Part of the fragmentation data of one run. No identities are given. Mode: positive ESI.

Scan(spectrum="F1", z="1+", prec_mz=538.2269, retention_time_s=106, Mz=[285.1198, 268.0933, 254.1140, 253.1297, 227.1227, 226.1190, 226.0820, 225.0874, 209.0924, 184.0608, 179.0818, 153.0661], intensity=[32, 5, 28, 2, 6, 100, 5, 41, 14, 11, 8, 11])

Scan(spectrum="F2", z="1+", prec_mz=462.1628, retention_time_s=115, Mz=[462.1628, 420.1406, 418.1727, 416.1570, 404.1178, 403.1143, 402.1295, 359.1247, 358.1399, 357.1088, 317.0773, 283.1079, 261.1269, 261.0880, 201.1238], intensity=[100, 1, 1, 1, 5, 35, 2, 2, 2, 3, 2, 1, 1, 1, 1])

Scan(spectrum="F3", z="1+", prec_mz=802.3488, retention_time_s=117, Mz=[558.2763, 460.2120, 459.2092, 441.1985, 398.1920, 362.1567, 354.1665, 344.1461, 327.1746, 326.1715, 298.1768, 263.0880, 257.1501, 246.0803, 245.0773, 229.1188, 217.0822, 197.1288, 170.1372, 169.1338], intensity=[4, 14, 100, 14, 2, 4, 2, 8, 2, 38, 3, 21, 2, 4, 54, 3, 6, 54, 2, 39])

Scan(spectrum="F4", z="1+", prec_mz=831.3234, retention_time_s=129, Mz=[831.3218, 813.3094, 628.2272, 562.1967, 545.1881, 544.1860, 526.1756, 480.1714, 471.1620, 470.1578, 453.1587, 436.1283, 435.1209, 433.1167, 431.4795, 418.1178, 416.0912, 407.1010, 400.0968, 398.0803, 388.0961, 372.1015, 370.0850, 342.0629, 296.0686, 276.0559, 275.0480], intensity=[57, 5, 3, 6, 16, 100, 5, 5, 9, 61, 5, 17, 4, 13, 2, 3, 8, 2, 4, 3, 10, 16, 4, 5, 3, 3, 3])

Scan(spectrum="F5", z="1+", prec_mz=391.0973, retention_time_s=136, Mz=[391.0975, 373.0890, 355.1868, 350.0998, 332.0841, 327.1234, 327.0844, 309.0738, 267.1318, 261.0340, 260.1034, 242.0923, 227.0665, 214.0978, 209.0559, 185.0987, 149.0236, 120.0809], intensity=[100, 3, 3, 2, 11, 3, 2, 2, 2, 5, 79, 3, 2, 14, 2, 2, 5, 2])

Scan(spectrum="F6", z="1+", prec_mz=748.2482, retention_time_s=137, Mz=[748.2482, 730.2386, 549.1707, 548.1683, 538.5770, 479.1221, 462.1156, 461.1125, 445.1186, 443.1024, 434.1206, 433.1175, 417.1229, 415.1065, 377.1458, 342.0629, 290.0588, 267.0428, 261.0325, 257.0219, 251.0485, 249.0321, 233.0376, 229.0271, 213.0325, 211.0166, 161.1078, 129.1022], intensity=[57, 14, 13, 65, 2, 7, 10, 100, 4, 3, 5, 35, 5, 3, 9, 5, 5, 4, 4, 2, 3, 4, 2, 4, 2, 4, 2, 3])

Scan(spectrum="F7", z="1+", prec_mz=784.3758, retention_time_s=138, Mz=[767.3486, 735.3232, 717.3121, 628.2913, 627.2889, 596.2652, 595.2620, 577.2515, 549.2572, 515.2509, 507.2169, 506.2140, 497.2408, 497.2065, 488.2050, 470.1581, 460.2084, 436.1726, 434.2283, 375.1921, 357.1819, 356.1610, 347.1974, 347.1245, 329.1868, 216.1025, 198.0915, 113.0712], intensity=[7, 10, 7, 4, 17, 20, 100, 16, 7, 9, 6, 31, 5, 6, 16, 7, 4, 5, 7, 30, 21, 10, 11, 4, 8, 13, 6, 8])

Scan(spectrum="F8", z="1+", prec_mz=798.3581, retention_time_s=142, Mz=[798.3582, 780.3444, 641.2704, 532.3247, 512.2250, 511.2222, 510.2135, 509.2057, 493.2116, 482.1790, 475.3155, 471.1609, 470.1580, 467.1969, 449.1877, 437.1327, 436.1285, 435.1206, 420.2245, 418.1192, 400.1542, 400.1086, 342.0623, 339.1374, 204.0876, 175.1195, 168.0662, 113.0711], intensity=[95, 10, 7, 3, 13, 100, 25, 4, 8, 3, 3, 9, 64, 4, 4, 3, 30, 3, 4, 4, 9, 3, 5, 5, 3, 5, 3, 3])

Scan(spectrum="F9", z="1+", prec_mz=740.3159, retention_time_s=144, Mz=[740.3164, 722.3054, 471.1616, 470.1580, 454.1830, 453.1802, 452.1722, 437.1839, 437.1315, 436.1286, 435.1691, 435.1209, 425.1852, 418.1172, 400.1075, 390.1241, 383.1380, 360.1221, 345.1017, 342.1113, 342.0629, 324.1370, 324.1009, 322.1213, 299.1056, 296.0702, 287.0216, 281.0952], intensity=[81, 10, 9, 73, 14, 100, 11, 7, 3, 31, 11, 5, 9, 7, 3, 2, 4, 3, 3, 7, 14, 2, 2, 2, 9, 4, 2, 4])

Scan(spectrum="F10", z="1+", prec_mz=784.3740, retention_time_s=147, Mz=[767.3488, 735.3167, 717.3118, 646.2720, 628.2912, 627.2882, 596.2653, 595.2622, 577.2516, 549.2559, 538.2398, 515.2514, 506.2144, 488.2041, 436.1715, 434.2290, 375.1921, 374.2082, 357.1816, 356.1608, 347.1967, 347.1241, 329.1864, 257.1501, 216.1024, 198.0917, 175.1193, 113.0711], intensity=[10, 7, 9, 6, 6, 35, 18, 100, 23, 8, 14, 15, 28, 17, 7, 9, 29, 6, 30, 13, 14, 6, 9, 10, 17, 8, 6, 7])

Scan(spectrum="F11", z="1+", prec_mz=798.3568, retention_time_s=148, Mz=[798.3580, 781.3488, 780.3464, 735.3702, 529.2330, 512.2257, 511.2220, 510.2141, 495.2260, 493.2116, 492.2063, 471.1609, 470.1580, 467.1606, 437.1321, 436.1284, 435.1216, 418.1181, 400.1543, 383.1272, 365.1168, 355.1317, 345.1017, 342.0626, 339.1371, 326.0679, 323.0814], intensity=[93, 3, 9, 3, 3, 14, 100, 23, 2, 6, 2, 10, 83, 3, 5, 28, 4, 4, 11, 3, 3, 3, 2, 8, 4, 2, 2])

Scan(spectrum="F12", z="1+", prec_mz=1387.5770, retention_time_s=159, Mz=[1387.5627, 1371.5388, 1370.5483, 1352.5315, 1344.5692, 1329.6576, 1326.5481, 1308.5364, 1230.4858, 1100.4290, 776.3145, 742.2775, 741.2753, 725.2817, 724.2687, 723.2684, 695.2710, 678.2408, 670.2361, 541.1948, 523.1361, 495.1412, 470.1575, 454.1397, 436.1297, 426.1436, 383.1014, 376.2245], intensity=[7, 4, 10, 4, 10, 3, 7, 4, 3, 4, 3, 9, 100, 11, 3, 10, 3, 3, 14, 9, 8, 7, 3, 13, 3, 7, 5, 4])

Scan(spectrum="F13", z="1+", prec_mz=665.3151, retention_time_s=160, Mz=[665.3146, 648.2881, 630.2778, 604.2983, 517.1934, 509.2327, 508.2296, 499.2559, 489.1990, 368.1610, 359.1970, 358.2128, 350.1431, 349.1399, 342.1691, 341.1695, 340.1661, 331.2020, 239.1393, 228.1022, 218.1179, 211.0756, 200.1072, 173.0963, 171.0806, 141.1023, 133.0649, 113.0711], intensity=[4, 9, 4, 3, 4, 17, 100, 11, 4, 6, 11, 3, 3, 28, 4, 2, 20, 8, 3, 4, 5, 6, 17, 3, 3, 3, 4, 8])

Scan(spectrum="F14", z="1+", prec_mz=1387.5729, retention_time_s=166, Mz=[1387.5667, 1371.5367, 1370.5446, 1352.5249, 1344.5560, 1326.5483, 1296.5388, 811.2802, 742.2769, 741.2750, 739.2730, 725.2833, 723.2650, 678.2419, 670.2372, 541.1934, 534.3110, 533.3080, 523.1385, 495.1407, 472.1476, 454.1391, 453.1322, 436.1280, 426.1437, 425.1370, 383.1024, 376.2233], intensity=[3, 2, 11, 4, 5, 4, 2, 7, 10, 100, 2, 7, 11, 2, 6, 6, 3, 6, 7, 8, 2, 11, 4, 2, 5, 3, 3, 5])

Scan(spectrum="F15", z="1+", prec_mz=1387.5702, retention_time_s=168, Mz=[1370.5356, 1352.5345, 1344.5740, 811.2803, 742.2768, 741.2750, 741.2078, 736.3502, 725.2804, 723.2615, 719.3258, 670.2390, 579.2687, 541.1956, 534.3108, 533.3088, 523.1371, 500.2591, 499.2562, 495.1418, 454.1393, 426.1432, 376.2234, 368.1603, 359.1965, 340.1662, 211.0759, 200.1072], intensity=[6, 4, 4, 4, 9, 100, 4, 16, 6, 10, 7, 4, 13, 7, 8, 19, 5, 4, 9, 7, 14, 5, 8, 3, 7, 4, 5, 7])

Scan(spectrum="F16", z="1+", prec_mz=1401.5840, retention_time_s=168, Mz=[1385.5637, 1384.5575, 1358.5867, 1097.4199, 756.2940, 755.2906, 739.2945, 737.3494, 737.2794, 736.3524, 720.3298, 719.3272, 684.2532, 580.2682, 579.2661, 541.1939, 534.3110, 533.3094, 509.1562, 508.2292, 499.2565, 468.1550, 440.1593, 368.1606, 359.1971, 340.1655, 211.0749, 200.1071], intensity=[5, 12, 7, 5, 8, 100, 8, 7, 9, 18, 5, 14, 9, 5, 14, 13, 9, 17, 6, 7, 17, 12, 5, 5, 9, 5, 5, 5])

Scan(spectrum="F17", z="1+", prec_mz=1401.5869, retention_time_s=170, Mz=[1384.5563, 1358.5714, 1186.5605, 1133.6207, 755.2906, 737.2797, 736.3543, 719.3256, 701.3148, 684.2504, 665.3130, 648.2874, 579.2665, 541.1935, 534.3103, 533.3075, 509.1579, 508.2302, 499.2556, 490.2169, 468.1540, 449.6887, 359.1970, 342.1699, 340.1657, 211.0764, 209.1693, 123.9958], intensity=[17, 8, 6, 7, 100, 15, 32, 13, 6, 12, 6, 11, 19, 11, 14, 29, 8, 15, 17, 6, 15, 5, 9, 7, 7, 6, 5, 6])

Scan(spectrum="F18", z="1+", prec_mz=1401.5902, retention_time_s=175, Mz=[1384.5518, 1368.7903, 1358.5907, 1353.7542, 1300.8325, 1245.5106, 975.9184, 897.0268, 825.2956, 756.2915, 755.2903, 739.2946, 737.2797, 736.3488, 720.3315, 719.3253, 712.3057, 684.2559, 579.2676, 573.4040, 546.0188, 541.1943, 537.1490, 533.3099, 509.1561, 468.1562, 440.1609, 188.7716], intensity=[15, 6, 5, 5, 5, 6, 6, 5, 6, 10, 100, 5, 14, 7, 6, 11, 7, 7, 15, 5, 4, 6, 9, 15, 5, 19, 7, 5])

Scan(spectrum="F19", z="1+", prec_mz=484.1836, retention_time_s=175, Mz=[484.1836, 441.1968, 440.1937, 367.1256, 350.0989, 323.1354, 307.0930, 306.1089, 266.0816, 263.1031, 176.1226, 175.1193, 158.0927, 116.0708, 113.0711], intensity=[18, 9, 55, 4, 4, 7, 3, 13, 4, 5, 4, 100, 6, 3, 3])

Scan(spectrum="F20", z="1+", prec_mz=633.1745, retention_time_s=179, Mz=[535.2599, 534.2567, 420.0967, 407.1142, 393.1060, 392.1031, 374.0923, 349.0617, 344.1977, 305.1864, 287.1763, 262.1446, 234.1494, 216.1390, 212.0493, 209.0560, 202.0822, 185.0577, 184.0543, 181.0611, 175.1194, 159.0227, 145.0610], intensity=[3, 3, 3, 5, 10, 100, 6, 3, 3, 5, 3, 3, 3, 2, 12, 4, 4, 3, 93, 10, 4, 5, 4])

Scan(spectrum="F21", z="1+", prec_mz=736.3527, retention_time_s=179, Mz=[720.3286, 719.3257, 701.3152, 675.3362, 630.2773, 580.2703, 579.2673, 561.2578, 560.2361, 533.2616, 508.2296, 499.2558, 490.2193, 472.2095, 471.1886, 420.1771, 418.2343, 377.2073, 368.1612, 359.1969, 358.2130, 340.1662, 331.2022, 331.1293, 218.1180, 211.0756, 200.1073, 141.1024], intensity=[3, 15, 5, 4, 4, 16, 100, 5, 6, 4, 10, 9, 16, 7, 4, 20, 8, 3, 3, 7, 9, 11, 5, 5, 3, 7, 10, 3])

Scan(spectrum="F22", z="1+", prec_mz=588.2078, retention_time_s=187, Mz=[491.2333, 490.2306, 473.2263, 472.2200, 463.2383, 462.2356, 445.2313, 444.2249, 433.2091, 418.2455, 416.2289, 415.1988, 376.1874, 373.1875, 358.1786, 348.1924, 319.1659, 293.1501, 275.1759, 265.1549, 230.1179, 213.1241, 208.1335, 201.1238, 198.0876, 173.0966, 170.0928, 144.0769], intensity=[18, 100, 5, 31, 4, 34, 6, 40, 4, 19, 4, 5, 15, 7, 4, 5, 8, 4, 6, 4, 3, 4, 8, 4, 6, 4, 6, 5])

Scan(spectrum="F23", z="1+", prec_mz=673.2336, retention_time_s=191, Mz=[673.2333, 655.2228, 544.1732, 543.1697, 526.1431, 176.1227, 175.1193, 158.0927, 116.0708], intensity=[58, 2, 2, 12, 5, 3, 100, 4, 4])

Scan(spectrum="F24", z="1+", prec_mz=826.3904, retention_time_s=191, Mz=[826.3892, 808.3787, 540.2554, 539.2531, 539.2105, 538.2438, 537.2391, 521.2418, 520.2325, 497.2612, 471.1613, 470.1577, 437.1301, 436.1287, 435.1208, 428.1834, 418.1181, 393.1466, 385.1801, 368.0627, 367.1685, 349.1557, 342.0627, 296.0700, 248.9940, 213.1237, 205.2090, 175.1193], intensity=[95, 12, 14, 100, 4, 21, 4, 8, 3, 3, 7, 69, 4, 34, 6, 4, 3, 3, 3, 3, 4, 3, 7, 4, 3, 6, 2, 3])

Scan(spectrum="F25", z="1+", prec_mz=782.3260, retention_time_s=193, Mz=[782.3270, 764.3151, 538.1481, 513.2026, 513.1682, 512.1684, 496.1939, 495.1911, 479.1985, 477.1804, 468.2024, 467.1961, 466.1874, 451.2005, 449.1855, 377.2075, 348.0651, 325.0856, 299.1057, 294.0537, 292.0751, 269.0928, 241.0977, 225.0328, 215.0481, 213.0323, 197.0373, 129.1025], intensity=[64, 13, 5, 5, 10, 81, 14, 100, 3, 3, 6, 41, 3, 5, 8, 6, 3, 4, 6, 3, 3, 3, 3, 3, 10, 3, 3, 3])

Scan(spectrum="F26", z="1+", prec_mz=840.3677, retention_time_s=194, Mz=[840.3689, 822.3582, 554.2369, 553.2319, 552.2249, 537.2400, 535.2209, 534.2142, 517.2109, 516.2036, 507.2267, 490.2000, 488.2098, 471.1608, 470.1579, 441.1559, 436.1284, 435.1205, 424.1291, 418.1183, 381.1477, 377.2076, 342.0621, 319.0858, 306.0540, 296.0699, 284.0948, 278.0595], intensity=[84, 7, 4, 43, 68, 3, 14, 31, 8, 11, 12, 10, 3, 11, 100, 9, 26, 7, 7, 5, 11, 4, 8, 4, 3, 8, 3, 3])

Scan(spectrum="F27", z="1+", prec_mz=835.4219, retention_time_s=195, Mz=[819.3987, 818.3924, 800.3824, 679.3395, 678.3358, 660.3268, 632.3294, 630.2773, 579.2675, 561.2563, 533.2612, 519.2453, 499.2575, 491.2223, 490.2201, 472.2095, 471.1885, 444.2128, 418.2353, 377.2075, 359.1968, 358.2120, 340.1656, 331.2022, 331.1294, 218.1179, 211.0757, 200.1076], intensity=[9, 33, 9, 25, 100, 10, 9, 8, 8, 6, 8, 12, 12, 6, 31, 14, 7, 10, 10, 16, 10, 12, 14, 8, 9, 7, 10, 9])

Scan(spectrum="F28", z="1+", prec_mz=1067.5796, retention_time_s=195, Mz=[535.2957, 534.2929, 518.2693, 517.2664, 516.2808, 499.2566, 473.2776, 386.1716, 378.2113, 377.2078, 358.1769, 218.1179, 113.0711], intensity=[4, 29, 5, 34, 2, 4, 2, 10, 9, 100, 8, 14, 3])

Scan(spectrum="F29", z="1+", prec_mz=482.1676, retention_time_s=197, Mz=[482.1680, 338.0989, 337.1148, 320.0882, 311.1358, 277.0822, 176.1227, 175.1193, 158.0927, 144.0447, 116.0708, 112.0871], intensity=[45, 5, 5, 11, 3, 4, 3, 100, 6, 6, 3, 5])

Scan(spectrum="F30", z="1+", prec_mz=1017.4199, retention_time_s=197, Mz=[764.3112, 747.2865, 719.2906, 502.2053, 498.2108, 492.2214, 485.1796, 481.1838, 474.2100, 464.1578, 453.1891, 436.1624, 427.1730, 293.1249, 286.1193, 280.1296, 269.0926, 267.1094, 265.1300, 254.1142, 252.1348, 241.0978, 239.1143, 226.1190, 213.0985, 184.0609, 179.0818, 153.0662], intensity=[21, 13, 33, 29, 100, 32, 30, 66, 40, 18, 43, 52, 28, 57, 28, 49, 68, 65, 34, 20, 37, 24, 67, 40, 16, 14, 15, 18])

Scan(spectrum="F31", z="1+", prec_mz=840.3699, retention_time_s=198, Mz=[840.3685, 822.3563, 553.2313, 553.1934, 552.2249, 535.2206, 534.2130, 517.2106, 516.2036, 512.1685, 507.2256, 490.1989, 488.2093, 471.1594, 470.1914, 470.1579, 461.1981, 441.1551, 436.1283, 424.1282, 381.1482, 377.2060, 342.0626, 296.0696, 284.0946, 278.0569, 234.1242, 175.1192], intensity=[83, 8, 47, 6, 84, 16, 28, 9, 15, 4, 9, 7, 5, 6, 4, 100, 4, 13, 29, 8, 14, 7, 9, 11, 5, 4, 5, 4])

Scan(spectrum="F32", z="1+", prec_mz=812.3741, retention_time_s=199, Mz=[812.3740, 795.3649, 794.3633, 628.2296, 533.3094, 526.2424, 525.2379, 524.2277, 507.2612, 507.2265, 506.2198, 489.2171, 471.1606, 470.1580, 436.1286, 435.1220, 418.1177, 415.1725, 414.1690, 396.1590, 377.2084, 353.1529, 342.0635, 341.0915, 323.0806, 311.0566, 296.0699, 129.1024], intensity=[82, 4, 21, 8, 3, 14, 85, 12, 4, 35, 37, 6, 14, 100, 31, 3, 4, 3, 11, 5, 7, 4, 11, 11, 3, 3, 5, 4])

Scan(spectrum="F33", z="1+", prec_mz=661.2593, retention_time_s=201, Mz=[502.2286, 448.1840, 423.1634, 421.1908, 420.1884, 405.1525, 402.1781, 377.1573, 376.1626, 344.1459, 302.1145, 301.1552, 274.1186, 239.1031, 236.1027, 229.1186, 221.0925, 212.1113, 211.1080, 210.0877, 193.0972, 183.0961, 182.0927, 175.1194, 165.0660, 159.0920, 157.0609, 137.0711], intensity=[2, 4, 8, 5, 39, 6, 5, 4, 5, 7, 5, 3, 5, 37, 2, 2, 6, 5, 100, 71, 8, 2, 93, 2, 5, 4, 2, 3])

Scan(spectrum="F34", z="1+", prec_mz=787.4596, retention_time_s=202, Mz=[787.4569, 509.2442, 508.2408, 491.2333, 490.2305, 480.2471, 472.2198, 462.2357, 444.2246, 433.2078, 419.1920, 417.2459, 382.2086, 376.1882, 371.2180, 358.1762, 353.2076, 346.1774, 318.1817, 297.2179, 293.1502, 289.1510, 271.1408, 212.1651, 131.0817, 130.1057, 129.1024, 113.0711], intensity=[21, 3, 9, 8, 49, 4, 12, 11, 11, 5, 3, 7, 3, 3, 6, 4, 15, 3, 3, 5, 2, 3, 2, 5, 3, 4, 100, 3])

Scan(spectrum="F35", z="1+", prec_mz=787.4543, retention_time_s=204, Mz=[787.4581, 508.2407, 491.2329, 490.2307, 472.2199, 462.2355, 444.2242, 433.2077, 417.2469, 371.2179, 353.2077, 297.2177, 289.1512, 271.1400, 212.1647, 131.0816, 130.1059, 129.1025, 113.0711], intensity=[17, 4, 4, 14, 4, 4, 3, 2, 6, 5, 13, 4, 4, 4, 7, 3, 3, 100, 3])

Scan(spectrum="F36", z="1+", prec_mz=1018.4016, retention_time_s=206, Mz=[765.2964, 520.2154, 502.2051, 500.1973, 499.1944, 492.2210, 485.1788, 482.1674, 481.1841, 475.1902, 474.2104, 457.1835, 293.1247, 286.1191, 280.1296, 269.0925, 267.1092, 265.1299, 254.1139, 252.1347, 241.0974, 239.1142, 226.1190, 213.0986, 209.0924, 184.0607, 179.0818, 153.0661], intensity=[20, 8, 18, 13, 100, 18, 17, 22, 6, 6, 32, 6, 30, 22, 31, 75, 52, 15, 16, 25, 29, 64, 33, 6, 7, 8, 15, 15])

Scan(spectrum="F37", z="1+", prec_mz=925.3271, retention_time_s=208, Mz=[640.2488, 630.2644, 612.2534, 489.2101, 463.1926, 461.2150, 459.2003, 447.1993, 445.1839, 435.2000, 431.2044, 417.1894, 409.1833, 405.1520, 377.1578, 351.1421, 280.1302, 268.0754, 264.1347, 254.1138, 252.1348, 236.1395, 226.1190, 222.0876, 222.0701, 210.0876, 194.0928, 182.0926], intensity=[24, 100, 58, 40, 19, 75, 25, 35, 21, 34, 27, 37, 33, 37, 57, 34, 36, 73, 39, 28, 82, 29, 30, 33, 51, 67, 23, 36])

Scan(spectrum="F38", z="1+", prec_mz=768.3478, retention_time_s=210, Mz=[768.3477, 751.3392, 750.3371, 499.2221, 482.2146, 481.2115, 480.2027, 471.1607, 470.1579, 465.2168, 463.2010, 453.2166, 437.1318, 436.1284, 435.2057, 435.1199, 418.1179, 411.1693, 400.1076, 388.1532, 370.1429, 352.1332, 350.1530, 345.1013, 342.0626, 327.1371, 309.1264, 296.0696], intensity=[73, 3, 10, 4, 15, 100, 10, 9, 78, 7, 12, 11, 3, 32, 3, 4, 6, 5, 3, 3, 8, 2, 3, 3, 15, 7, 4, 4])

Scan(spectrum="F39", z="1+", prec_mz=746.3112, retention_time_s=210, Mz=[503.2271, 485.2162, 475.2310, 457.2200, 433.1844, 415.1734, 304.1665, 286.1403, 280.1297, 276.1716, 268.1297, 262.1192, 252.1345, 240.1346, 237.1068, 236.1034, 234.1241, 226.0826, 222.1240, 209.1119, 208.1085, 198.0876, 139.0504, 114.0914], intensity=[5, 2, 3, 5, 14, 10, 2, 20, 25, 2, 7, 11, 9, 8, 2, 31, 13, 12, 2, 6, 100, 32, 6, 4])

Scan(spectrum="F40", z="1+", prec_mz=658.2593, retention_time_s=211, Mz=[595.2285, 446.1678, 419.1761, 418.1729, 405.1528, 400.1612, 377.1575, 359.1466, 237.0874, 236.1035, 210.0875, 209.0924, 208.1084, 183.0961, 182.0928, 165.0661, 137.0713], intensity=[2, 10, 13, 100, 3, 3, 12, 3, 13, 11, 8, 38, 7, 3, 61, 4, 3])

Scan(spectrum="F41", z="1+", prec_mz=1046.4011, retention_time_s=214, Mz=[1046.3988, 1029.3871, 1028.3834, 759.2659, 758.2550, 757.2675, 739.2563, 683.2409, 682.2385, 671.2424, 670.2390, 664.2271, 482.1581, 470.1623, 470.1319, 469.1238, 467.2045, 436.1281, 413.1122, 395.1023, 383.1022, 382.0951, 379.1069, 367.1070, 355.0700, 351.1123, 349.0967, 342.0622], intensity=[21, 7, 20, 9, 6, 13, 7, 15, 100, 9, 51, 9, 36, 16, 11, 5, 5, 15, 10, 47, 39, 7, 10, 27, 7, 9, 7, 9])

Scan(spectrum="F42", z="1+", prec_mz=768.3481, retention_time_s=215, Mz=[768.3479, 751.3376, 750.3377, 499.2224, 482.2147, 481.2119, 480.2036, 471.1610, 470.1582, 465.2172, 463.2011, 453.2171, 437.1244, 436.1288, 435.1201, 421.1292, 419.1136, 418.1180, 411.1692, 409.1288, 388.1535, 370.1432, 350.1535, 345.1007, 342.0629, 327.1373, 309.1266, 296.0706], intensity=[79, 4, 12, 3, 12, 100, 10, 10, 85, 5, 11, 11, 34, 31, 5, 3, 4, 6, 4, 10, 4, 8, 3, 3, 14, 7, 4, 3])

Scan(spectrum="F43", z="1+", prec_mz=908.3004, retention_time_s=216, Mz=[719.3251, 682.2635, 667.2280, 664.2489, 636.2528, 579.2665, 499.2562, 486.1444, 484.1653, 458.1502, 446.1676, 440.1395, 419.1758, 418.1729, 412.1445, 405.1518, 378.1608, 377.1575, 359.1461, 268.0753, 237.0868, 236.1033, 222.0704, 211.0752, 210.0878, 209.0921, 208.1084, 182.0927], intensity=[4, 5, 10, 8, 6, 13, 5, 5, 7, 28, 26, 7, 10, 100, 15, 4, 3, 22, 5, 26, 4, 15, 18, 5, 5, 12, 9, 19])

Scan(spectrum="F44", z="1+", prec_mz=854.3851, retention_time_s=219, Mz=[854.3848, 836.3729, 568.2512, 567.2477, 566.2408, 550.2403, 549.2366, 548.2302, 531.2263, 530.2198, 521.2435, 504.2148, 502.2256, 471.1613, 470.1581, 455.1724, 438.1456, 436.1287, 435.1207, 418.1190, 410.1496, 395.1638, 342.0621, 306.0541, 298.1101, 296.0698, 278.0598, 206.1290], intensity=[94, 7, 6, 40, 63, 3, 15, 35, 10, 16, 15, 12, 5, 13, 100, 12, 7, 24, 7, 5, 3, 11, 7, 5, 5, 8, 3, 4])

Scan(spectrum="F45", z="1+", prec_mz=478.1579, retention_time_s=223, Mz=[416.1209, 253.0822, 235.0719, 226.0910, 226.0824, 225.0874, 207.0768, 180.0770, 170.0450, 165.0661], intensity=[3, 3, 3, 6, 5, 100, 35, 8, 10, 3])

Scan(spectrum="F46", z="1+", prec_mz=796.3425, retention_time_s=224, Mz=[796.3427, 779.3339, 778.3319, 538.1483, 527.2166, 513.1713, 512.1685, 511.2222, 510.2091, 509.2066, 493.2110, 491.1962, 482.2145, 481.2117, 465.2170, 463.2010, 439.2014, 354.0624, 348.0645, 339.1003, 322.0856, 313.1213, 292.0747, 243.0430, 215.0480, 213.0326, 197.0375, 126.0916], intensity=[65, 3, 16, 3, 8, 10, 89, 3, 16, 100, 5, 4, 7, 44, 6, 8, 3, 3, 4, 3, 3, 4, 5, 3, 11, 4, 3, 3])

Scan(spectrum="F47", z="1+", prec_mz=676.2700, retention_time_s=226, Mz=[446.1678, 423.1629, 419.1760, 418.1729, 405.1525, 400.1624, 237.0874, 210.0876, 209.0924, 183.0962, 182.0927, 165.0661, 137.0712], intensity=[7, 5, 13, 100, 3, 3, 13, 24, 27, 3, 62, 3, 3])

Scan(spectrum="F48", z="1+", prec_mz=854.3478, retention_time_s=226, Mz=[854.3450, 755.3348, 754.3320, 736.3207, 571.1774, 570.1743, 568.2158, 567.2122, 566.2037, 552.1630, 549.2014, 540.2214, 539.2164, 538.2091, 534.1521, 523.2227, 521.2072, 503.1967, 470.1581, 468.1985, 467.1958, 439.2011, 436.1289, 422.1727, 356.1270, 350.0806, 342.0627, 255.0429], intensity=[12, 3, 14, 3, 5, 27, 18, 100, 19, 3, 2, 3, 19, 16, 3, 3, 4, 3, 22, 2, 12, 6, 4, 4, 3, 3, 3, 5])

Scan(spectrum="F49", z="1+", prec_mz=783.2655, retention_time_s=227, Mz=[517.0809, 438.1272, 437.1239, 421.1289, 419.1131, 410.1324, 409.1289, 391.1183, 213.0914, 131.0705, 113.0599], intensity=[3, 14, 100, 9, 14, 4, 33, 3, 3, 3, 4])

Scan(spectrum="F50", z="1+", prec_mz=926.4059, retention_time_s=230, Mz=[926.4070, 908.3986, 827.3911, 826.3895, 640.2734, 639.2697, 638.2618, 621.2588, 620.2507, 611.2742, 593.2637, 571.1768, 570.1746, 552.1636, 539.2534, 471.1591, 470.1578, 445.3027, 445.1588, 436.1283, 428.1850, 427.1768, 411.1582, 410.1744, 410.1502, 383.1624, 367.1681, 147.1129], intensity=[21, 6, 3, 14, 14, 100, 11, 7, 10, 9, 3, 3, 38, 4, 12, 3, 20, 12, 3, 4, 10, 4, 13, 5, 7, 4, 4, 3])

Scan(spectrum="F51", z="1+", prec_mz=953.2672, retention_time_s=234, Mz=[587.1689, 569.1574, 531.3383, 421.1028, 420.0981, 393.1060, 392.1029, 379.1187, 340.1158, 339.1128, 339.0921, 251.0680, 250.0648, 238.0647, 222.0699, 210.0695, 184.0543, 171.0225], intensity=[3, 8, 2, 3, 32, 7, 100, 13, 5, 46, 3, 3, 59, 8, 81, 5, 20, 3])

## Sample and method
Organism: Streptomyces sp.
Instrument: Q Exactive
Time: 14 days
Material: culture extract
Medium: ISP-2 agar
Extract: methanol
Method: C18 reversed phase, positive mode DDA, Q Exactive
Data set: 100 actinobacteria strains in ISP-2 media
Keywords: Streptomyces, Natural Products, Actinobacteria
